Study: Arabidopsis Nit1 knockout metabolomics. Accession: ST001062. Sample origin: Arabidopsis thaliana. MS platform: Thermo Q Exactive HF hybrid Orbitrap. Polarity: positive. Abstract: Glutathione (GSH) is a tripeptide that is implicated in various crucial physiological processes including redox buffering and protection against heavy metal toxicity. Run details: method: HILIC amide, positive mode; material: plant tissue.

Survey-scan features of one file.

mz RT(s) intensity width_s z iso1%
286.114 537 2.1e6 3 1 6
330.073 537 1.5e6 4 - -
288.065 537 1.2e6 3 - -
118.065 538 2.0e6 44 1 12
168.990 538 1.3e6 4 - -
174.160 538 6.9e6 3 1 9
106.050 538 3.0e6 1 - -
251.070 538 2.7e6 3 - -
205.082 539 8.5e6 3 1 6
231.098 539 7.8e6 3 1 9
325.043 539 2.8e6 3 1 13
187.144 539 2.1e6 3 - -
218.114 539 1.2e6 3 - -
132.048 539 1.0e6 12 - -
291.119 539 7.0e6 5 1 12
170.058 539 6.5e6 5 1 4
116.071 539 2.6e6 12 1 4
273.108 539 2.5e6 5 - -
77.281 539 1.8e6 5 - -
156.042 539 1.7e6 6 - -
256.130 539 1.6e6 7 1 17
171.149 539 1.2e6 6 - -
77.282 539 1.1e6 5 - -
100.076 540 7.7e6 15 - -
158.027 540 5.0e6 8 1 7
258.145 540 4.4e6 4 1 16
245.090 540 1.2e6 2 - -
289.151 541 5.2e6 3 1 13
61.022 541 1.3e6 3 - -
746.236 541 1.3e6 3 - -
288.229 541 1.1e6 4 - -
427.159 541 1.0e6 2 - -
184.085 541 6.2e6 5 - -
187.071 541 4.4e6 2 - -
287.135 541 1.9e6 4 - -
104.107 541 1.0e6 2 - -
188.151 542 6.5e6 3 1 8
353.124 542 6.2e6 3 - -
339.108 542 3.2e6 4 - -
84.045 542 2.6e6 16 - -
222.029 542 2.3e6 3 - -
314.196 542 2.1e6 4 - -
233.161 542 6.2e6 3 1 12
550.206 542 5.5e6 2 - -
492.196 542 5.1e6 3 1 20
91.783 542 2.8e6 3 - -
199.132 542 2.7e6 4 2 23
206.055 542 2.4e6 3 - -
91.785 542 1.7e6 3 - -
206.152 543 6.8e6 4 2 26
402.236 543 1.0e6 1 - -
287.183 543 1.3e6 3 - -
185.071 544 5.4e6 4 - -
125.000 544 4.9e6 4 - -
219.171 544 4.8e6 3 - -
184.761 544 2.5e6 3 - -
119.053 544 2.4e6 3 - -
181.059 544 2.4e6 3 - -
183.388 544 2.3e6 2 - -
187.164 544 2.3e6 3 - -
104.107 544 1.5e6 2 - -
91.058 544 5.0e6 2 - -
304.151 544 4.3e6 2 - -
136.057 544 2.8e6 3 - -
86.096 544 2.5e6 4 - -
242.077 544 1.4e6 3 - -
323.109 545 3.3e6 4 - -
70.029 545 1.5e6 2 - -
162.076 546 3.2e6 2 - -
166.071 546 1.8e6 2 - -
233.655 546 1.7e6 2 - -
180.087 546 3.4e6 3 - -
305.146 546 1.7e6 2 - -
77.281 547 7.1e6 5 - -
77.282 547 4.4e6 5 - -
260.197 547 2.4e6 2 - -
225.087 547 1.5e6 5 - -
97.076 547 1.5e6 2 - -
282.118 547 1.1e6 4 - -
72.081 547 6.6e6 2 - -
359.228 547 2.8e6 2 - -
60.056 547 2.5e6 2 - -
66.068 547 2.3e6 2 - -
129.315 547 1.3e6 2 - -
132.983 547 1.2e6 2 - -
172.121 547 3.8e6 2 2 22
343.234 547 2.8e6 2 - -
261.054 547 2.0e6 5 - -
163.071 547 2.0e6 3 - -
98.984 548 8.1e6 3 - -
130.050 549 8.5e6 10 - -
142.027 549 4.2e6 7 - -
337.161 549 2.1e6 6 - -
219.098 549 2.0e6 14 - -
342.140 549 1.8e6 3 - -
221.085 549 1.5e6 5 - -
278.107 549 1.3e6 8 - -
358.211 549 1.3e6 2 - -
176.141 549 1.1e6 2 - -
360.151 549 2.4e6 4 - -
270.101 549 1.2e6 2 - -
188.151 549 1.2e6 2 - -
130.086 549 7.0e6 2 1 10
252.108 549 4.4e6 3 1 6
190.132 549 1.4e6 2 - -
372.201 549 1.2e6 2 - -
258.156 550 2.1e6 3 - -
100.076 550 6.8e6 5 - -
321.129 551 6.3e6 6 - -
190.157 551 5.6e6 2 - -
84.081 551 3.3e6 3 - -
106.050 551 2.9e6 18 - -
276.119 551 2.5e6 4 - -
233.161 551 1.9e6 5 - -
184.028 551 1.4e6 3 - -
189.877 551 9.9e5 2 - -
238.092 551 8.9e6 8 1 8
128.071 551 7.9e6 3 1 8
266.087 551 1.9e6 5 - -
259.093 552 6.8e6 10 - -
395.130 552 1.9e6 3 - -
232.082 552 1.8e6 6 - -
244.166 552 1.4e6 2 - -
231.098 552 1.1e6 7 - -
124.096 552 1.5e6 2 - -
434.187 553 3.4e6 3 1 17
177.087 553 2.2e6 5 - -
270.108 553 1.1e6 7 - -
173.140 553 9.9e5 4 - -
256.085 553 5.2e6 2 1 8
492.193 554 1.5e6 3 - -
88.076 554 4.7e6 2 - -
118.086 554 2.5e6 24 - -
288.119 554 1.3e6 5 - -
260.172 555 2.4e6 3 - -
256.130 555 2.1e6 14 - -
84.045 555 2.5e6 2 - -
77.527 555 1.5e6 7 - -
235.093 555 1.3e6 5 - -
247.140 555 1.3e6 4 - -
147.077 556 8.1e6 14 1 6
293.098 556 7.1e6 7 1 12
263.088 556 3.4e6 12 1 11
184.083 556 1.3e6 7 - -
184.066 556 1.1e6 5 - -
275.135 556 6.3e6 3 1 11
102.055 556 1.9e6 8 - -
120.066 556 1.1e6 19 - -
367.140 556 1.1e6 8 - -
204.087 557 5.7e6 3 1 7
292.169 557 1.4e6 2 - -
431.262 557 1.1e6 2 - -
110.071 557 5.7e6 1 - -
338.156 557 5.6e6 4 1 12
263.172 557 5.2e6 4 1 8
307.096 557 4.2e6 2 - -
364.117 557 3.9e6 2 1 17
89.107 558 5.5e6 3 - -
118.086 558 3.0e6 8 - -
295.060 558 2.9e6 3 1 7
100.076 558 7.2e6 8 - -
84.044 558 3.3e6 6 - -
74.060 558 2.9e6 5 - -
158.081 558 1.0e6 6 - -
165.074 559 3.8e6 4 - -
347.140 559 1.5e6 4 - -
205.082 559 9.0e6 4 1 8
157.074 559 2.6e6 6 1 8
74.024 559 2.1e6 4 - -
111.055 560 1.3e6 6 - -
256.129 561 1.5e6 2 - -
302.064 561 1.2e6 3 - -
309.130 561 8.2e6 2 1 14
170.093 561 7.5e6 2 1 8
258.110 561 1.8e6 2 - -
342.140 561 1.6e6 2 - -
259.129 561 1.3e6 1 - -
100.076 562 7.8e6 9 - -
277.151 562 5.2e6 2 - -
343.124 562 4.8e6 2 - -
184.070 562 1.8e6 3 - -
307.198 562 4.4e6 2 - -
293.182 562 1.5e6 2 - -
191.139 562 1.4e6 1 - -
114.103 563 2.8e6 10 - -
197.101 563 1.4e6 6 - -
175.756 563 2.4e6 3 - -
174.485 563 2.3e6 3 - -
174.482 564 3.2e6 2 - -
175.760 564 2.9e6 2 - -
73.064 564 1.1e6 3 - -
60.056 564 1.3e6 3 - -
70.065 564 4.6e6 6 - -
172.322 564 3.6e6 5 - -
177.984 564 3.5e6 4 - -
157.108 564 2.5e6 5 - -
697.456 564 2.5e6 3 1 42
373.245 564 9.8e5 4 - -
115.087 565 2.9e6 5 - -
87.306 565 2.0e6 4 - -
621.458 565 1.2e6 2 - -
85.076 565 1.2e6 5 - -
87.307 565 1.1e6 4 - -
621.320 565 1.1e6 2 - -
191.066 566 1.3e6 3 - -
218.150 566 1.2e6 4 - -
205.130 566 1.0e6 5 - -
175.132 566 5.0e6 7 - -
278.064 567 1.3e6 2 - -
113.071 567 1.2e6 5 - -
112.087 567 2.3e6 8 - -
132.133 567 1.3e6 9 - -
292.198 567 1.3e6 2 - -
207.005 567 1.2e6 2 - -
306.202 567 9.8e5 2 - -
522.203 568 8.7e6 2 1 22
243.027 568 4.6e6 3 - -
134.045 568 1.3e6 11 - -
325.113 568 1.2e6 2 - -
260.053 568 1.1e6 2 - -
127.039 568 1.1e6 3 - -
415.256 568 1.0e6 2 - -
175.074 568 1.7e6 5 - -
145.050 568 1.3e6 40 - -
351.213 568 7.0e6 5 1 16
275.053 568 1.9e6 2 - -
221.150 569 2.5e6 6 - -
244.093 569 2.5e6 3 - -
84.081 569 6.0e6 1 1 9
276.119 570 2.0e6 3 - -
246.182 570 1.6e6 3 - -
84.081 570 9.0e6 2 1 6
304.223 570 4.1e6 2 1 12
355.155 570 3.5e6 3 1 14
129.102 570 3.0e6 3 1 5
786.165 570 1.4e6 2 - -
148.110 570 1.3e6 3 - -
284.080 570 1.1e6 2 - -
184.070 570 1.0e6 3 - -
118.065 571 1.9e6 57 - -
307.161 571 1.6e6 9 - -
351.188 571 1.2e6 5 - -
289.151 571 1.1e6 3 - -
203.151 571 1.1e6 3 - -
411.272 571 8.1e6 3 1 20
100.076 572 7.8e6 4 - -
318.203 572 1.9e6 3 1 15
84.081 572 3.2e6 3 - -
393.235 573 5.2e6 2 1 24
203.103 573 4.1e6 3 1 9
97.076 573 1.1e6 5 - -
134.094 573 1.9e6 4 - -
392.143 573 1.1e6 2 - -
316.164 573 1.1e6 4 - -
293.234 573 1.0e6 5 - -
130.086 574 8.7e6 3 - -
260.053 574 5.9e6 3 - -
409.230 574 1.4e6 3 1 13
301.224 574 6.4e6 3 1 17
273.120 574 2.7e6 4 1 12
98.984 574 2.5e6 5 - -
146.165 574 6.8e6 9 1 8
278.064 574 1.9e6 5 - -
246.156 574 1.2e6 3 - -
247.140 575 2.0e6 3 - -
264.192 575 1.2e6 3 - -
522.203 575 1.0e6 3 - -
237.016 576 1.5e6 4 - -
304.151 577 5.4e6 3 1 12
262.104 577 3.3e6 2 1 9
424.102 577 3.1e6 2 1 15
275.124 577 2.8e6 2 1 12
219.005 577 1.4e6 3 - -
273.037 577 1.3e6 3 - -
138.089 577 1.2e6 5 - -
204.134 577 4.2e6 4 1 11
358.161 577 1.9e6 2 - -
264.108 577 1.9e6 7 1 12
73.294 577 1.6e6 6 - -
437.225 577 1.3e6 3 1 16
435.137 577 1.2e6 2 - -
246.097 577 1.0e6 7 - -
219.134 577 9.9e5 2 - -
102.055 577 6.3e6 2 - -
378.116 578 1.5e6 3 1 14
102.055 579 6.7e6 2 - -
360.150 579 1.7e6 3 1 18
321.141 579 1.6e6 5 1 14
302.135 579 1.5e6 3 - -
235.129 579 1.5e6 3 - -
88.076 580 5.7e6 7 - -
471.183 580 2.5e6 5 1 21
286.140 580 2.9e6 2 1 12
147.067 580 1.6e6 189 - -
74.060 580 1.3e6 25 - -
221.113 580 1.2e6 3 - -
119.082 580 1.7e6 5 - -
136.062 581 1.0e6 3 - -
302.117 581 9.9e5 4 - -
421.121 581 5.0e6 2 1 17
332.562 581 4.4e6 3 2 20
123.055 581 4.3e6 2 1 6
298.097 581 1.3e6 4 1 18
100.076 582 6.9e6 3 - -
102.055 582 5.2e6 2 - -
248.088 582 1.6e6 2 - -
308.109 582 1.4e6 5 1 12
123.055 582 4.5e6 6 1 6
84.045 582 2.2e6 7 - -
290.099 582 1.5e6 6 - -
401.061 582 1.3e6 2 - -
130.050 583 8.8e6 8 - -
98.984 583 8.7e6 2 - -
258.145 583 1.6e6 2 2 25
455.151 583 1.1e6 3 - -
521.067 583 6.7e6 3 1 14
207.006 583 5.4e6 4 1 9
109.029 583 1.5e6 4 - -
306.095 583 1.3e6 3 - -
273.143 583 1.1e6 3 2 25
147.077 584 7.1e6 7 1 7
277.140 584 5.5e6 2 1 12
502.116 584 3.3e6 2 1 17
293.098 584 1.5e6 5 - -
332.145 584 1.4e6 2 - -
200.032 584 1.4e6 3 - -
248.124 584 1.3e6 3 - -
306.654 584 1.7e6 3 2 32
374.130 585 6.3e6 5 1 12
118.086 585 3.2e6 9 - -
293.117 585 1.9e6 2 - -
231.098 585 1.2e6 3 - -
309.130 585 4.7e6 12 - -
295.114 585 3.3e6 7 1 19
595.104 585 2.3e6 2 1 22
380.132 585 2.2e6 2 - -
235.093 585 1.4e6 5 - -
83.767 585 1.3e6 2 - -
65.770 585 1.0e6 5 - -
669.141 585 1.0e6 2 - -
304.162 585 7.1e6 3 1 10
258.110 585 2.0e6 14 - -
285.120 586 1.2e6 3 - -
276.156 586 1.1e6 4 - -
251.160 586 1.5e6 4 - -
251.167 587 1.3e6 3 2 19
164.074 587 5.4e6 5 - -
265.140 587 2.5e6 3 1 11
74.097 587 2.5e6 7 - -
233.125 587 1.3e6 2 - -
177.087 587 1.2e6 7 - -
301.654 587 1.2e6 2 - -
301.224 588 1.5e6 2 - -
314.135 588 1.4e6 2 - -
309.166 588 1.2e6 4 - -
302.117 588 1.2e6 3 1 25
204.134 588 1.2e6 2 1 13
305.135 588 9.8e5 8 1 17
662.215 589 2.2e6 3 1 26
207.098 590 2.5e6 2 - -
144.066 590 5.9e6 3 1 8
168.066 590 4.9e6 3 1 10
126.055 590 2.2e6 3 1 4
96.045 590 2.0e6 3 - -
608.090 590 1.9e6 3 1 17
98.060 590 1.3e6 4 - -
248.022 590 1.2e6 5 - -
128.071 590 1.1e6 27 - -
262.140 590 5.6e6 2 1 10
133.028 590 4.3e6 5 - -
290.146 591 1.9e6 3 - -
130.050 592 9.1e6 3 1 7
187.000 592 2.0e6 6 1 3
251.160 592 1.4e6 4 1 12
106.050 592 1.3e6 4 - -
339.140 592 1.2e6 15 - -
298.188 593 2.0e6 3 1 12
148.060 593 2.0e6 25 - -
235.093 593 1.4e6 12 - -
88.076 593 5.6e6 12 - -
74.097 593 2.6e6 6 - -
133.061 593 1.5e6 11 - -
118.087 594 2.4e6 3 - -
359.085 594 1.3e6 4 - -
486.145 595 2.0e6 3 1 18
323.109 595 2.0e6 2 1 10
293.700 595 1.8e6 3 2 32
130.050 596 8.7e6 4 - -
295.150 596 6.4e6 4 1 11
309.166 596 2.9e6 4 1 12
428.037 596 2.1e6 6 1 14
293.098 596 1.6e6 12 - -
390.080 596 1.5e6 3 1 13
318.059 596 1.4e6 3 1 10
106.050 596 1.2e6 4 - -
74.097 597 2.3e6 3 - -
100.076 597 7.7e6 18 - -
378.224 598 1.7e6 3 2 41
414.125 598 1.5e6 3 1 17
88.076 598 5.6e6 7 - -
